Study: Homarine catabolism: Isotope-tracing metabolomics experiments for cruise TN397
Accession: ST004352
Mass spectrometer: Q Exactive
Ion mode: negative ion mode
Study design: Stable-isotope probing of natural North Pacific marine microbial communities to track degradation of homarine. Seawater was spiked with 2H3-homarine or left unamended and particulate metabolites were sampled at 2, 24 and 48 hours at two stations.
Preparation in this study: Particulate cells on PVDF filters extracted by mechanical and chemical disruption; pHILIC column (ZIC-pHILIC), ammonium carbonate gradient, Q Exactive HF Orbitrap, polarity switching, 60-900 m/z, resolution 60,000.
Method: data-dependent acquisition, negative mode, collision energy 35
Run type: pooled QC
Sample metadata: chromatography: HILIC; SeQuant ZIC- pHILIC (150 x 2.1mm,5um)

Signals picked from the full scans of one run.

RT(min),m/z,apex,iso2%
1.48,211.913,1.1e5,-
1.49,61.001,2.2e5,-
1.49,141.091,2.4e5,-
1.49,159.102,1.1e5,-
1.50,179.034,1.5e5,-
1.50,243.171,1.5e5,-
1.50,214.080,1.2e5,-
1.50,173.022,1.6e5,-
1.50,61.036,1.4e5,-
1.51,61.001,3.8e5,-
1.52,163.076,1.8e5,-
1.52,215.074,1.7e5,-
1.52,104.024,1.3e5,-
1.52,84.027,9.4e4,-
1.52,98.035,9.4e4,-
1.52,96.910,9.3e4,-
1.54,185.082,1.1e5,-
1.54,61.115,2.7e5,-
1.54,111.019,1.6e5,-
1.55,165.019,1.4e5,-
1.55,122.035,2.5e5,-
1.55,96.976,1.7e5,-
1.56,214.968,1.5e5,-
1.56,116.927,1.3e5,-
1.57,242.176,2.5e5,-
1.57,214.081,1.6e5,-
1.57,141.000,1.1e5,-
1.57,96.910,1.2e5,-
1.57,201.149,9.8e4,-
1.58,197.081,3.0e5,-
1.58,159.007,2.3e5,-
1.58,157.010,1.1e5,-
1.58,97.009,2.7e5,-
1.58,198.059,1.7e5,-
1.58,212.236,1.0e5,-
1.59,151.039,1.0e5,-
1.60,96.908,3.5e5,-
1.60,211.912,1.5e5,-
1.60,97.010,2.4e5,-
1.61,61.001,2.1e5,-
1.62,107.037,1.2e5,-
1.62,165.040,2.1e5,-
1.63,171.102,3.6e5,-
1.63,114.935,2.8e5,-
1.63,145.086,1.9e5,-
1.63,229.156,1.7e5,-
1.63,96.910,1.1e5,-
1.64,172.062,1.9e5,-
1.64,156.056,9.9e4,-
1.64,117.019,9.1e4,-
1.64,105.983,9.1e4,-
1.65,61.115,2.5e5,-
1.65,97.206,9.0e4,-
1.65,97.958,4.4e5,-
1.65,214.081,9.5e4,-
1.65,66.009,5.8e5,-
1.65,134.035,5.8e5,-
1.65,123.055,5.4e5,-
1.65,82.029,5.3e5,-
1.65,122.035,5.2e5,-
1.65,147.067,5.1e5,-
1.65,108.056,3.7e5,-
1.65,107.024,3.7e5,-
1.65,86.024,3.4e5,-
1.65,157.051,3.2e5,-
1.65,134.071,3.1e5,-
1.65,135.067,2.9e5,-
1.65,186.078,2.6e5,-
1.65,121.040,2.3e5,-
1.65,108.019,2.2e5,-
1.65,177.078,2.1e5,-
1.65,149.046,1.9e5,-
1.65,162.067,1.9e5,-
1.65,123.067,1.8e5,-
1.65,84.019,1.7e5,-
1.65,162.078,1.7e5,-
1.65,125.035,1.7e5,-
1.65,148.062,1.6e5,-
1.65,112.051,1.5e5,-
1.65,202.073,1.4e5,-
1.65,133.040,1.3e5,-
1.65,119.024,1.3e5,-
1.65,174.078,1.2e5,-
1.65,94.040,1.2e5,-
1.65,160.062,1.2e5,-
1.65,146.035,1.2e5,-
1.65,165.077,1.2e5,-
1.65,161.046,9.9e4,-
1.65,135.030,9.7e4,-
1.65,190.073,9.4e4,-
1.65,216.089,9.2e4,-
1.65,151.062,9.1e4,-
1.65,94.004,9.1e4,-
1.66,112.985,2.0e5,-
1.67,82.953,5.0e5,-
1.67,76.987,2.8e5,-
1.67,76.003,1.2e5,-
1.68,300.182,1.6e5,-
1.68,227.092,2.9e5,-
1.69,61.001,2.9e5,-
1.69,80.964,3.9e5,-
1.72,97.958,3.5e5,-
1.72,255.088,2.1e5,-
1.73,61.017,3.3e5,-
1.74,165.055,9.1e4,-
1.75,129.091,1.7e5,-
1.75,224.985,1.3e5,-
1.75,199.007,1.0e5,-
1.75,92.032,1.3e5,-
1.76,183.102,1.2e5,-
1.76,158.046,1.0e5,-
1.76,61.001,2.9e5,-
1.76,97.008,2.5e5,-
1.76,179.038,9.8e4,-
1.76,96.909,3.2e5,-
1.76,129.055,2.4e5,-
1.77,99.019,2.2e5,-
1.78,137.023,2.6e5,-
1.78,61.000,3.1e5,-
1.78,96.976,1.7e5,-
1.80,163.039,1.2e5,-
1.80,97.958,3.5e5,-
1.81,114.935,2.9e5,-
1.82,118.941,6.1e5,-
1.82,305.124,9.6e4,-
1.83,96.908,2.3e5,-
1.83,171.011,4.8e5,-
1.83,96.909,2.7e5,-
1.84,122.035,3.4e5,-
1.84,138.019,1.7e5,-
1.85,136.051,4.0e5,-
1.87,200.094,9.4e4,-
1.89,96.976,1.6e5,-
1.89,131.070,3.2e5,-
1.90,61.115,1.7e5,-
1.91,96.908,3.9e5,-
1.91,248.766,1.1e5,-
1.92,97.009,3.3e5,-
1.92,114.935,2.5e5,-
1.93,96.910,2.3e5,-
1.93,97.010,2.3e5,-
1.93,215.118,1.4e5,-
1.93,157.086,1.2e5,-
1.93,173.118,1.3e5,-
1.93,245.103,1.2e5,-
1.95,143.070,1.2e5,-
1.97,61.115,2.4e5,-
1.97,118.941,5.5e5,-
1.97,114.935,2.8e5,-
1.97,94.029,1.1e5,-
1.98,76.987,2.3e5,-
1.98,96.909,2.0e5,-
1.99,61.002,1.2e5,-
1.99,66.008,5.8e5,-
1.99,122.035,3.9e5,-
1.99,108.019,2.2e5,-
1.99,112.051,1.3e5,-
1.99,110.043,1.2e5,-
1.99,85.040,1.0e5,-
1.99,94.003,9.2e4,-
2.01,61.001,3.2e5,-
2.01,115.039,1.7e5,-
2.02,82.953,5.3e5,-
2.02,121.051,5.1e5,-
2.02,118.040,4.4e5,-
2.02,136.051,4.3e5,-
2.02,122.035,3.3e5,-
2.02,94.029,1.5e5,-
2.02,158.046,1.0e5,-
2.02,160.051,9.8e4,-
2.02,82.029,4.0e5,-
2.02,90.009,3.2e5,-
2.02,108.056,2.9e5,-
2.02,138.066,2.3e5,-
2.02,89.013,2.1e5,-
2.02,116.024,1.7e5,-
2.02,97.009,1.9e5,-
2.04,80.964,4.2e5,-
2.05,137.035,1.2e5,-
2.05,107.037,1.3e5,-
2.05,162.902,1.1e5,-
2.06,99.019,2.0e5,-
2.06,93.008,2.7e5,-
2.06,76.987,2.2e5,-
2.06,119.060,1.3e5,-
2.06,94.040,9.6e4,-
2.06,161.046,9.5e4,-
2.07,114.935,2.7e5,-
2.08,151.039,3.9e5,-
2.08,136.016,1.3e5,-
2.09,61.001,3.1e5,-
2.09,96.909,3.2e5,-
2.09,97.008,2.4e5,-
2.09,248.766,9.6e4,-
2.09,61.001,1.6e5,-
2.13,109.009,5.1e5,-
2.13,121.028,2.6e5,-
2.13,61.001,1.3e5,-
2.13,193.108,1.5e5,-
2.13,105.055,9.5e4,-
2.13,114.935,2.6e5,-
2.13,199.061,1.1e5,-
2.15,96.909,1.4e5,-
2.15,61.115,2.4e5,-
2.15,97.010,1.7e5,-
2.17,61.016,5.5e5,-
2.17,96.908,2.2e5,-
2.19,173.045,1.1e5,-
2.20,82.953,4.8e5,-
2.20,150.001,2.6e5,-
2.20,201.124,1.8e5,-
2.20,185.082,9.0e4,-
2.21,161.082,1.5e5,-
2.21,61.036,1.1e5,-
2.21,136.051,4.3e5,-
2.21,93.018,3.7e5,-
2.22,94.040,1.1e5,-
2.23,122.035,3.1e5,-
2.23,283.119,1.0e5,-
2.23,61.037,9.8e4,-
2.23,84.019,1.1e5,-
2.23,92.021,5.1e5,-
2.23,93.033,4.0e5,-
2.23,61.001,3.7e5,-
2.23,208.110,3.7e5,-
2.23,61.115,2.9e5,-
2.23,114.935,2.7e5,-
2.23,100.984,1.2e5,-
2.23,159.102,1.2e5,-
2.24,265.129,5.1e5,-
2.25,111.008,1.6e5,-
2.25,208.612,1.0e5,-
2.25,124.990,9.6e4,-
2.25,187.061,1.6e5,-
2.26,99.044,1.3e5,-
2.27,89.023,1.2e5,-
2.27,127.003,1.3e5,-
2.27,221.068,1.0e5,-
2.27,231.135,9.9e4,-
2.28,182.012,4.9e5,-
2.28,99.008,2.7e5,-
2.28,117.055,2.6e5,-
2.28,187.108,2.6e5,-
2.28,172.061,2.0e5,-
2.28,121.075,1.5e5,-
2.28,258.146,1.1e5,-
2.28,101.023,1.1e5,-
2.28,114.019,1.0e5,-
2.28,215.100,9.6e4,-
2.28,157.086,9.1e4,-
2.28,129.055,4.5e5,-
2.28,357.062,4.0e5,-
2.28,119.016,1.6e5,-
2.28,186.113,1.4e5,-
2.29,96.909,2.7e5,-
2.29,143.034,1.9e5,-
2.29,97.008,1.8e5,-
2.29,207.102,1.6e5,-
2.29,61.017,5.6e5,-
2.29,289.093,2.8e5,-
2.29,217.119,1.9e5,-
2.29,97.010,1.5e5,-
2.30,137.035,2.5e5,-
2.30,93.045,1.3e5,-
2.31,118.941,5.7e5,-
2.31,80.964,4.1e5,-
2.31,96.941,1.2e5,-
2.32,136.939,1.5e5,-
2.32,196.923,1.6e5,-
2.33,97.958,4.3e5,-
2.33,61.115,2.4e5,-
2.33,308.048,1.4e5,-
2.33,97.206,1.0e5,-
2.33,96.713,9.9e4,-
2.33,96.976,1.9e5,-
2.34,91.021,6.0e5,-
2.34,74.993,1.3e5,-
2.35,122.024,4.8e5,-
2.35,169.098,1.5e5,-
2.36,61.001,2.9e5,-
2.39,61.115,1.9e5,-
2.39,97.010,9.8e4,-
2.39,114.935,2.1e5,-
2.41,76.987,2.5e5,-
2.41,61.017,3.2e5,-
2.43,97.958,2.7e5,-
2.44,80.964,4.1e5,-
2.47,61.001,1.7e5,-
2.49,91.021,3.3e5,-
2.49,136.051,2.7e5,-
2.50,61.017,2.9e5,-
2.50,86.024,2.5e5,-
2.50,96.908,1.5e5,-
2.50,61.017,5.3e5,-
2.50,97.009,1.2e5,-
2.51,61.002,1.4e5,-
2.53,61.115,1.8e5,-
2.55,115.039,2.3e5,-
2.56,121.051,3.5e5,-
2.58,82.953,4.8e5,-
2.59,61.017,4.3e5,-
2.59,115.039,2.3e5,-
2.60,61.017,2.8e5,-
2.60,337.906,1.2e5,-
2.60,114.935,3.1e5,-
2.60,81.045,5.0e5,-
2.60,121.051,3.5e5,-
2.60,98.024,1.4e5,-
2.60,121.040,1.4e5,-
2.60,161.082,1.0e5,-
2.60,189.078,9.1e4,-
2.61,110.035,3.2e5,-
2.61,76.987,1.9e5,-
2.64,116.933,1.9e5,-
2.64,61.001,1.6e5,-
2.65,80.964,3.8e5,-
2.68,81.045,4.6e5,-
2.68,105.045,4.2e5,-
2.70,61.017,4.1e5,-
2.71,82.953,4.9e5,-
2.73,61.001,1.1e5,-
2.73,121.028,2.9e5,-
2.73,157.123,1.7e5,-
2.74,80.964,3.5e5,-
2.74,61.017,4.6e5,-
2.74,61.001,3.0e5,-
2.74,130.040,3.0e5,-
2.76,61.017,3.3e5,-
2.76,61.115,1.8e5,-
2.77,114.935,2.7e5,-
2.82,82.953,5.1e5,-
2.82,97.009,1.1e5,-
2.84,81.045,5.3e5,-
2.85,118.941,2.6e5,-
2.86,82.953,4.6e5,-
2.88,105.045,4.9e5,-
2.88,81.045,4.9e5,-
2.88,136.051,3.5e5,-
2.88,61.001,2.6e5,-
2.88,146.071,1.5e5,-
2.88,61.017,3.8e5,-
2.88,114.935,2.7e5,-
2.88,86.024,2.6e5,-
2.88,96.909,1.3e5,-
2.88,248.766,9.2e4,-
2.89,118.941,2.7e5,-
2.89,61.017,5.8e5,-
2.89,76.987,1.5e5,-
2.92,61.017,2.4e5,-
2.92,61.017,3.0e5,-
2.93,114.935,2.7e5,-
2.95,105.045,5.6e5,-
2.95,81.045,5.2e5,-
2.95,121.051,4.6e5,-
2.95,131.035,4.2e5,-
2.95,118.040,3.4e5,-
2.95,121.040,1.4e5,-
2.95,119.060,1.3e5,-
2.99,82.953,4.9e5,-
2.99,122.035,1.6e5,-
3.01,82.953,5.0e5,-
3.01,76.987,3.5e5,-
3.01,81.045,4.2e5,-
3.01,61.001,1.4e5,-
3.02,114.935,2.8e5,-
3.02,101.060,1.5e5,-
3.03,122.035,2.4e5,-
3.03,61.017,3.8e5,-
3.03,118.941,2.9e5,-
3.03,114.935,2.6e5,-
3.04,80.964,3.4e5,-
3.04,61.115,2.2e5,-
3.04,61.017,3.2e5,-
3.05,82.953,4.8e5,-
3.07,81.045,4.5e5,-
3.07,137.035,1.2e5,-
3.10,114.935,2.4e5,-
3.10,61.001,1.2e5,-
3.11,82.953,4.5e5,-
3.11,125.035,3.8e5,-
3.12,61.017,5.8e5,-
3.14,61.115,1.7e5,-
3.14,61.017,4.1e5,-
3.15,81.045,5.2e5,-
3.17,82.953,4.6e5,-
3.17,96.908,9.6e4,-
3.21,82.953,5.2e5,-
3.22,61.017,5.3e5,-
3.22,82.029,3.7e5,-
3.22,110.035,3.6e5,-
3.22,122.035,2.6e5,-
3.23,110.975,2.0e5,-
3.23,122.024,2.4e5,-
3.24,114.935,2.3e5,-
3.26,105.045,5.8e5,-
3.26,107.043,5.4e5,-
3.26,121.051,3.9e5,-
3.26,136.051,3.3e5,-
3.26,124.051,3.3e5,-
3.26,61.001,2.9e5,-
